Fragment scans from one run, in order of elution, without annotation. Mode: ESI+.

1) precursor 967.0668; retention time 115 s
# Mass | int
153.0540 | 8
213.0494 | 6
229.9271 | 8
248.9316 | 6
250.9099 | 9
294.8499 | 5
319.9278 | 6
321.9200 | 5
326.7858 | 8
326.8857 | 6
426.7990 | 5
429.9107 | 7
454.9523 | 9
560.8181 | 8
772.8119 | 7
789.9776 | 8
921.9411 | 8
922.0092 | 100
922.8534 | 5
922.9274 | 6
923.0034 | 13
924.0471 | 11

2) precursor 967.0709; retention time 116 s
# Mass | int
134.0590 | 13
174.8743 | 11
184.0342 | 13
247.9283 | 11
260.9502 | 13
299.9314 | 12
301.9237 | 12
315.9406 | 11
341.9296 | 12
351.9390 | 11
472.9550 | 16
630.9885 | 15
657.9648 | 11
722.3340 | 15
722.9000 | 12
745.3364 | 12
783.9521 | 11
792.6505 | 13
846.5344 | 17
856.5366 | 15
893.4970 | 12
922.0109 | 100

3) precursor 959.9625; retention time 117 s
# Mass | int
129.0445 | 13
134.0571 | 23
229.9261 | 26
243.0383 | 17
249.9343 | 10
257.9772 | 10
301.0726 | 11
340.9337 | 16
367.9675 | 11
468.9287 | 12
500.7560 | 11
507.7228 | 11
539.7845 | 13
543.6891 | 10
570.9264 | 11
579.9269 | 13
629.8749 | 14
636.9839 | 12
708.7474 | 14
892.0298 | 11
921.9994 | 23
957.9895 | 100

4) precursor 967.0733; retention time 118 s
# Mass | int
133.0540 | 11
155.0325 | 16
215.0029 | 12
219.9505 | 11
266.9247 | 13
337.9439 | 10
433.9249 | 10
435.9866 | 12
444.8217 | 11
451.8463 | 13
500.7447 | 11
637.2725 | 11
654.8483 | 14
677.9850 | 10
679.6599 | 14
705.8282 | 12
749.7870 | 13
814.3057 | 12
845.9935 | 10
922.0200 | 100
923.0037 | 40
924.0341 | 14

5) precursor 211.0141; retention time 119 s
# Mass | int
98.0601 | 100
120.0113 | 14
125.9861 | 47
140.9533 | 37
145.9309 | 36
149.0600 | 47
152.9041 | 41
153.0234 | 51
163.9362 | 87
163.9735 | 45
165.0979 | 14
170.9700 | 51
174.9701 | 39
175.0251 | 51
175.0445 | 50
183.0067 | 45

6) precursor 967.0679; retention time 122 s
# Mass | int
132.0433 | 12
134.0585 | 17
230.9215 | 10
257.9763 | 18
268.9996 | 12
319.9436 | 12
420.8895 | 8
455.9348 | 11
465.2378 | 11
477.8367 | 13
515.0059 | 12
519.0035 | 11
560.6811 | 9
580.8829 | 16
606.6831 | 11
618.9824 | 9
724.8641 | 12
735.8520 | 10
744.2941 | 9
758.7569 | 14
922.0063 | 100
923.0826 | 13

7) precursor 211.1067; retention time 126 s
# Mass | int
81.0731 | 8
86.0571 | 3
95.0876 | 11
110.9790 | 7
136.9289 | 8
143.9977 | 8
145.0146 | 8
145.9278 | 8
151.1110 | 9
164.9463 | 8
177.9900 | 7
181.9534 | 6
184.1534 | 11
184.9877 | 7
191.9295 | 7
193.0007 | 9
193.1227 | 11
193.9435 | 9
211.1081 | 100

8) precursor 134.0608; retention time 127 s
# Mass | int
86.0602 | 8
86.9939 | 6
88.0260 | 8
88.0374 | 6
101.0196 | 6
106.0697 | 4
107.0549 | 9
116.9434 | 4
117.0580 | 8
124.9669 | 3
125.0023 | 7
128.0302 | 6
129.0128 | 4
134.0594 | 100

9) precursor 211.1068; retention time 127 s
# Mass | int
84.9638 | 9
105.9333 | 7
123.1147 | 11
128.9837 | 11
132.0519 | 17
134.0616 | 31
143.9989 | 10
145.9290 | 7
151.0932 | 11
163.9378 | 9
164.1114 | 14
170.1195 | 8
174.9009 | 9
181.9521 | 12
192.9995 | 13
211.1078 | 100

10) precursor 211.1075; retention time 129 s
# Mass | int
114.0554 | 13
116.8704 | 19
129.0212 | 12
134.0604 | 9
136.0418 | 15
143.0894 | 11
148.0247 | 8
151.0422 | 13
165.0160 | 12
171.0250 | 17
175.0231 | 10
175.9213 | 13
180.9089 | 10
191.9424 | 14
196.9875 | 5
211.1068 | 100

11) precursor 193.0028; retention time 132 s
# Mass | int
84.9634 | 41
100.9925 | 31
105.9360 | 14
117.0589 | 14
119.0006 | 11
128.9873 | 98
135.0470 | 16
136.0237 | 11
136.9540 | 8
146.9223 | 11
146.9982 | 6
152.0022 | 11
163.9397 | 11
165.0045 | 11
170.9204 | 15
174.9910 | 29
176.9996 | 12
180.9790 | 11
181.0129 | 11
183.0183 | 25
184.0270 | 14
193.0032 | 100

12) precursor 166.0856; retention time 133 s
# Mass | int
84.9600 | 45
85.0437 | 3
90.9490 | 17
103.9559 | 7
118.9414 | 4
120.0822 | 100
121.0684 | 11
121.9706 | 6
128.9392 | 8
128.9835 | 7
136.9544 | 6
137.9510 | 3
146.0646 | 9
146.9414 | 16
148.9834 | 13
150.0509 | 4
154.9677 | 8
166.0834 | 9

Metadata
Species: Mus musculus
Instrument: maXis 4G
Study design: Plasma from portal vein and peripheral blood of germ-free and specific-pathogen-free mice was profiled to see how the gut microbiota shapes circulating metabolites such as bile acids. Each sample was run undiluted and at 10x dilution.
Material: peripheral blood plasma
Extract: methanol
Dose: undiluted
Setting: specific-pathogen-free
Data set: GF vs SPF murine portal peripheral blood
